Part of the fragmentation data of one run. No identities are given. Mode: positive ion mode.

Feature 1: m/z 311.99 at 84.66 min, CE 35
VS, 60-100%: 283.91, 311.91
S, 25-60%: 245.88, 269.84
M, 5-25%: 203.86, 247.93, 294.09, 295.06
W, 0-5%: 156.01, 176.80, 205.89, 207.97, 243.78, 246.90, 248.97, 266.15, 267.14, 276.03, 285.01

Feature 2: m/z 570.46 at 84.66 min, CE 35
VS, 60-100%: 371.08
M, 5-25%: 541.55, 552.64, 553.24
W, 0-5%: 177.04

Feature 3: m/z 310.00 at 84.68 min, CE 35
VS, 60-100%: 281.86, 309.87
S, 25-60%: 245.95, 267.88
M, 5-25%: 201.80, 203.96, 243.94
W, 0-5%: 207.92, 209.03, 247.05, 291.98

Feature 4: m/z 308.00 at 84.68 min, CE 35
VS, 60-100%: 279.89, 307.89
S, 25-60%: 243.92, 265.93
M, 5-25%: 201.87
W, 0-5%: 174.84, 179.84, 208.12, 209.09, 245.01, 280.96, 289.96

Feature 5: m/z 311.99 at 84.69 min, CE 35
VS, 60-100%: 283.82, 311.90
S, 25-60%: 245.96, 269.83
M, 5-25%: 203.87, 205.71, 247.00, 247.94, 294.22
W, 0-5%: 155.97, 176.70, 207.98, 209.84, 210.81, 238.09, 243.91, 249.02, 253.22, 271.10, 285.02, 295.06

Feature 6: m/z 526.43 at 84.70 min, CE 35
VS, 60-100%: 327.15
S, 25-60%: 509.02
M, 5-25%: 508.41
W, 0-5%: 270.26

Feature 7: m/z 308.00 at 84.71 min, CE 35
VS, 60-100%: 279.87, 307.92
S, 25-60%: 243.96, 265.81
M, 5-25%: 201.88, 245.00, 290.05
W, 0-5%: 208.01, 208.97

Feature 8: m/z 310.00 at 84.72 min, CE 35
VS, 60-100%: 281.89, 309.94
S, 25-60%: 245.89, 267.86
M, 5-25%: 203.87, 243.89
W, 0-5%: 176.72, 201.84, 207.91, 209.09, 247.00, 292.02

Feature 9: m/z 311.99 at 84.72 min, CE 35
VS, 60-100%: 283.83, 311.89
S, 25-60%: 245.94, 269.81
M, 5-25%: 203.91, 248.04, 294.17
W, 0-5%: 155.91, 193.95, 205.29, 205.93, 208.13, 210.22, 211.14, 226.68, 247.06, 249.04, 265.90, 295.01

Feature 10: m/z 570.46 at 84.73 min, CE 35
VS, 60-100%: 371.07
M, 5-25%: 541.46, 552.60, 553.24
W, 0-5%: 177.02

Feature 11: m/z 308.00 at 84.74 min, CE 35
VS, 60-100%: 279.89, 307.90
S, 25-60%: 243.94, 265.83
M, 5-25%: 201.86, 244.98, 290.01
W, 0-5%: 174.86, 208.00, 209.03, 280.77

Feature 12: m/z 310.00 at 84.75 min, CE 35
VS, 60-100%: 281.94, 309.95
S, 25-60%: 245.89, 267.89
M, 5-25%: 203.90, 243.92
W, 0-5%: 201.94, 207.99, 209.16, 246.88, 292.02

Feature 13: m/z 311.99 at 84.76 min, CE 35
VS, 60-100%: 283.87, 312.02
S, 25-60%: 269.87
M, 5-25%: 203.91, 245.84, 247.93, 294.09
W, 0-5%: 155.82, 176.84, 205.81, 209.12, 210.68, 213.87, 226.91, 246.97, 248.87, 252.06, 266.58, 270.83, 284.86

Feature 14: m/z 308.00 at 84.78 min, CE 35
VS, 60-100%: 279.84, 307.90
S, 25-60%: 243.93, 265.79
M, 5-25%: 201.94, 244.94
W, 0-5%: 174.92, 208.00, 208.95, 280.88, 290.11

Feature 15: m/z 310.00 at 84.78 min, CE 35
VS, 60-100%: 281.95, 309.88
S, 25-60%: 245.87, 267.88
M, 5-25%: 203.95, 243.94
W, 0-5%: 201.89, 207.98, 208.95, 247.03, 292.19

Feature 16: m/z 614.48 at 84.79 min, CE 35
VS, 60-100%: 415.10
M, 5-25%: 449.14, 597.20
W, 0-5%: 177.07, 220.95, 327.17, 371.11, 448.18, 596.51

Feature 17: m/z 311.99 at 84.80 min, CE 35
VS, 60-100%: 283.94, 311.93
S, 25-60%: 245.87, 269.83
M, 5-25%: 247.04, 248.00, 271.03, 294.17
W, 0-5%: 176.92, 203.82, 205.82, 209.88, 211.00, 241.47, 249.03, 267.06, 276.23, 277.01, 284.90, 295.09

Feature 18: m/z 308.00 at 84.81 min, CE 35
VS, 60-100%: 279.88, 307.86
S, 25-60%: 243.93, 265.83
M, 5-25%: 201.86, 245.05, 290.01
W, 0-5%: 179.82, 208.05, 209.04

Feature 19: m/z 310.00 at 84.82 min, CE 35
VS, 60-100%: 281.89, 309.99
S, 25-60%: 245.93, 267.89
M, 5-25%: 203.91, 243.92
W, 0-5%: 176.84, 201.98, 207.99, 208.98, 210.01, 245.02, 247.07, 292.12

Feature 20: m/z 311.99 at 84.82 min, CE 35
VS, 60-100%: 283.93, 311.94
S, 25-60%: 245.91, 269.89
M, 5-25%: 203.75, 247.07, 247.97, 294.04
W, 0-5%: 122.83, 155.96, 205.80, 210.06, 211.03, 248.91, 270.99, 276.12, 284.97, 295.04

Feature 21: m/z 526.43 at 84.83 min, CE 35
VS, 60-100%: 327.05
S, 25-60%: 509.06
M, 5-25%: 508.38

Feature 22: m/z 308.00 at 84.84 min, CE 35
VS, 60-100%: 279.89, 307.92
S, 25-60%: 243.88, 265.87
M, 5-25%: 201.95, 244.95, 290.04
W, 0-5%: 174.79, 207.96, 208.99

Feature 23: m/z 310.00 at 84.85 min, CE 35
VS, 60-100%: 281.90, 309.86
S, 25-60%: 245.95, 267.90
M, 5-25%: 203.98, 243.93
W, 0-5%: 201.80, 207.89, 208.95, 245.29, 247.02, 291.76, 292.72

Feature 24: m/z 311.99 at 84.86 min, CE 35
VS, 60-100%: 283.93, 311.94
S, 25-60%: 245.89, 269.87
M, 5-25%: 203.84, 247.99, 293.99
W, 0-5%: 156.01, 205.93, 209.87, 247.02, 253.27, 254.10, 282.10, 295.01

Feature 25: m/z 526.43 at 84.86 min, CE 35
VS, 60-100%: 327.06
S, 25-60%: 509.08
M, 5-25%: 508.45

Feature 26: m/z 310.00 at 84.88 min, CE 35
VS, 60-100%: 281.90, 309.88
S, 25-60%: 246.03, 267.85
M, 5-25%: 203.86, 243.91
W, 0-5%: 201.92, 207.93, 208.99, 209.96, 245.23, 247.07, 292.28

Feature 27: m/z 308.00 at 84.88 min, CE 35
VS, 60-100%: 279.94, 307.95
S, 25-60%: 243.91, 265.87
M, 5-25%: 201.85, 244.89
W, 0-5%: 174.89, 207.88, 209.07, 290.00

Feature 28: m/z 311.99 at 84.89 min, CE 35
VS, 60-100%: 283.84, 311.95
S, 25-60%: 245.96, 269.77
M, 5-25%: 203.79, 205.94, 247.95, 294.07
W, 0-5%: 155.95, 210.27, 246.94, 266.22, 267.23, 270.85, 284.87, 294.90

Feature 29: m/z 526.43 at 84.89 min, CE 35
VS, 60-100%: 327.14
S, 25-60%: 508.99

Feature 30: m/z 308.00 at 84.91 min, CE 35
VS, 60-100%: 279.93, 307.86
S, 25-60%: 243.94, 265.87
M, 5-25%: 201.86, 290.07
W, 0-5%: 174.96, 207.95, 208.95, 237.93, 245.04

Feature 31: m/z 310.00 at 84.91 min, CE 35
VS, 60-100%: 281.91, 309.89
S, 25-60%: 245.95, 267.83
M, 5-25%: 203.90, 243.97
W, 0-5%: 201.89, 208.05, 208.98, 245.02, 246.90, 292.20

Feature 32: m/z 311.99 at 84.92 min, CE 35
VS, 60-100%: 283.85, 311.92
S, 25-60%: 245.99, 269.82
M, 5-25%: 203.85, 247.24, 247.98, 294.02, 295.09
W, 0-5%: 179.92, 205.82, 210.76, 248.94, 254.18, 270.75

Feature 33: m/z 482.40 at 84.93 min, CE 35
VS, 60-100%: 283.17, 464.96

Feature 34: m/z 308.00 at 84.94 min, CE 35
VS, 60-100%: 279.88, 307.87
S, 25-60%: 243.95, 265.85
M, 5-25%: 201.90, 245.03, 290.08
W, 0-5%: 174.79, 207.91, 208.97, 237.77, 281.04

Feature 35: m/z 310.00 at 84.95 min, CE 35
VS, 60-100%: 281.95, 309.88
S, 25-60%: 245.92, 267.85
M, 5-25%: 203.95, 243.98
W, 0-5%: 201.91, 208.07, 209.02, 245.29, 246.97, 292.16

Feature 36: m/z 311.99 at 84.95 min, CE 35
VS, 60-100%: 283.94, 311.95
S, 25-60%: 245.98, 269.81
M, 5-25%: 203.83, 247.22, 248.05, 294.16, 295.19
W, 0-5%: 176.90, 205.97, 209.92, 249.03, 254.27, 265.88, 267.06, 270.95, 284.93

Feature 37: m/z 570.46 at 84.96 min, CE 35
VS, 60-100%: 371.10
S, 25-60%: 552.98
M, 5-25%: 541.46
W, 0-5%: 177.09, 283.11, 327.09

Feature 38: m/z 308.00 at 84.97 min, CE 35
VS, 60-100%: 279.89, 307.95
S, 25-60%: 243.92, 265.82
M, 5-25%: 201.86, 244.99
W, 0-5%: 174.88, 207.99, 209.03, 280.95, 289.98

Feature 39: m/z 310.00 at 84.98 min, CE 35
VS, 60-100%: 281.85, 309.88
S, 25-60%: 245.98, 267.82
M, 5-25%: 203.89, 243.93
W, 0-5%: 176.91, 201.87, 207.85, 247.02, 292.19

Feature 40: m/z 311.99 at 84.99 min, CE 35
VS, 60-100%: 283.99, 311.92
S, 25-60%: 245.91, 269.76
M, 5-25%: 203.77, 247.25, 248.00, 285.00, 294.22
W, 0-5%: 155.89, 181.89, 205.98, 209.24, 209.98, 210.93, 226.87, 248.72, 266.21, 270.48, 276.27, 277.29, 295.15

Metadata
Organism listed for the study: Solanum lycopersicum
Mass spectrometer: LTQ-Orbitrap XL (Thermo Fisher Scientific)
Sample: dev stage: stage 4 fruit; isolate: KTP001; organism: Solanum lycopersicum
Study: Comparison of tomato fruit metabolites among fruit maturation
